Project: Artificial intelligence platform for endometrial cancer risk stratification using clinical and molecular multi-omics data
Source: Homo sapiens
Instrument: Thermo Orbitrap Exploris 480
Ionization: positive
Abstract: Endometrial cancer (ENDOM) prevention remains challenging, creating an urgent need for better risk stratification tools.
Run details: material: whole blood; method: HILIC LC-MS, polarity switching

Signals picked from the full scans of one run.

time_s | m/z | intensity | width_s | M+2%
371 | 587.885 | 2.9e6 | 7 | -
371 | 74.060 | 1.7e6 | 11 | -
371 | 599.897 | 1.6e6 | 6 | -
371 | 921.756 | 1.0e6 | 14 | -
371 | 923.751 | 1.0e6 | 6 | -
371 | 567.799 | 9.5e5 | 8 | -
371 | 625.842 | 7.5e5 | 6 | -
371 | 1021.730 | 6.6e5 | 5 | -
371 | 992.570 | 6.4e5 | 6 | -
371 | 343.981 | 6.1e5 | 5 | -
371 | 905.146 | 5.3e5 | 8 | -
372 | 305.966 | 3.1e6 | 7 | -
372 | 685.861 | 3.0e6 | 8 | -
372 | 120.066 | 2.0e6 | 9 | -
372 | 263.955 | 1.4e6 | 7 | -
372 | 431.867 | 1.3e6 | 6 | -
372 | 182.058 | 1.0e6 | 6 | -
372 | 727.800 | 9.7e5 | 13 | -
372 | 443.878 | 9.0e5 | 7 | -
372 | 307.964 | 8.1e5 | 9 | -
372 | 737.216 | 8.0e5 | 9 | -
372 | 787.201 | 6.7e5 | 6 | -
372 | 783.840 | 6.3e5 | 5 | -
372 | 246.004 | 3.8e6 | 7 | -
372 | 152.022 | 2.4e6 | 7 | -
372 | 489.908 | 1.6e6 | 8 | -
372 | 403.943 | 1.3e6 | 6 | -
372 | 233.933 | 1.0e6 | 7 | -
372 | 114.066 | 9.2e5 | 29 | -
372 | 376.826 | 8.9e5 | 20 | -
372 | 1044.550 | 7.7e5 | 7 | -
372 | 665.776 | 7.3e5 | 7 | -
372 | 541.854 | 6.0e5 | 5 | -
372 | 726.663 | 5.8e5 | 7 | -
372 | 953.139 | 5.8e5 | 6 | -
372 | 1002.125 | 5.7e5 | 4 | -
372 | 527.864 | 5.5e5 | 7 | -
372 | 639.831 | 5.3e5 | 7 | -
372 | 265.953 | 5.1e5 | 5 | -
373 | 697.873 | 1.6e6 | 6 | -
373 | 825.639 | 1.2e6 | 7 | -
373 | 972.606 | 1.1e6 | 5 | -
373 | 815.224 | 9.1e5 | 9 | -
373 | 501.919 | 8.6e5 | 5 | -
373 | 601.895 | 7.9e5 | 5 | -
373 | 806.171 | 7.3e5 | 5 | -
373 | 248.003 | 7.2e5 | 7 | -
373 | 835.193 | 6.8e5 | 15 | -
373 | 728.659 | 6.7e5 | 11 | -
373 | 679.673 | 6.6e5 | 9 | -
373 | 856.158 | 6.4e5 | 5 | -
373 | 1003.123 | 6.1e5 | 5 | -
373 | 625.753 | 6.0e5 | 10 | -
373 | 954.634 | 5.9e5 | 5 | -
373 | 974.600 | 5.8e5 | 8 | -
373 | 778.150 | 5.3e5 | 5 | -
373 | 178.882 | 5.1e5 | 18 | -
374 | 923.615 | 7.6e5 | 9 | -
374 | 1041.561 | 7.4e5 | 8 | -
374 | 946.575 | 6.9e5 | 7 | -
374 | 629.684 | 6.5e5 | 8 | -
374 | 766.235 | 6.0e5 | 9 | -
374 | 530.770 | 5.8e5 | 15 | -
374 | 884.180 | 5.7e5 | 6 | -
374 | 785.205 | 5.6e5 | 11 | -
374 | 993.569 | 5.3e5 | 7 | -
374 | 658.705 | 5.2e5 | 9 | -
374 | 514.738 | 5.1e5 | 14 | -
374 | 943.584 | 7.2e5 | 9 | -
374 | 1138.538 | 6.5e5 | 10 | -
374 | 827.633 | 5.7e5 | 7 | -
374 | 176.891 | 5.7e5 | 13 | -
374 | 1043.557 | 5.2e5 | 5 | -
375 | 727.662 | 1.1e6 | 10 | -
375 | 796.617 | 8.1e5 | 7 | -
375 | 230.886 | 7.7e5 | 4 | -
375 | 86.909 | 6.9e5 | 26 | -
375 | 848.603 | 6.7e5 | 11 | -
375 | 894.594 | 6.7e5 | 9 | -
375 | 847.604 | 6.5e5 | 7 | -
375 | 824.641 | 6.2e5 | 7 | -
375 | 960.619 | 6.2e5 | 10 | -
375 | 699.637 | 5.6e5 | 5 | -
375 | 650.786 | 5.4e5 | 9 | -
375 | 826.140 | 5.2e5 | 9 | -
376 | 844.608 | 2.2e6 | 10 | -
376 | 176.885 | 1.8e6 | 10 | -
376 | 493.999 | 1.3e6 | 6 | -
376 | 276.928 | 1.2e6 | 6 | -
376 | 179.877 | 9.0e5 | 29 | -
376 | 678.673 | 7.8e5 | 12 | -
376 | 994.563 | 6.6e5 | 4 | -
376 | 665.423 | 2.8e6 | 2 | -
376 | 746.630 | 2.7e6 | 11 | 86
376 | 178.951 | 2.2e6 | 7 | -
376 | 666.684 | 1.6e6 | 12 | -
376 | 605.403 | 1.5e6 | 3 | -
376 | 374.905 | 1.0e6 | 6 | -
376 | 797.615 | 9.8e5 | 7 | -
376 | 591.976 | 8.1e5 | 5 | -
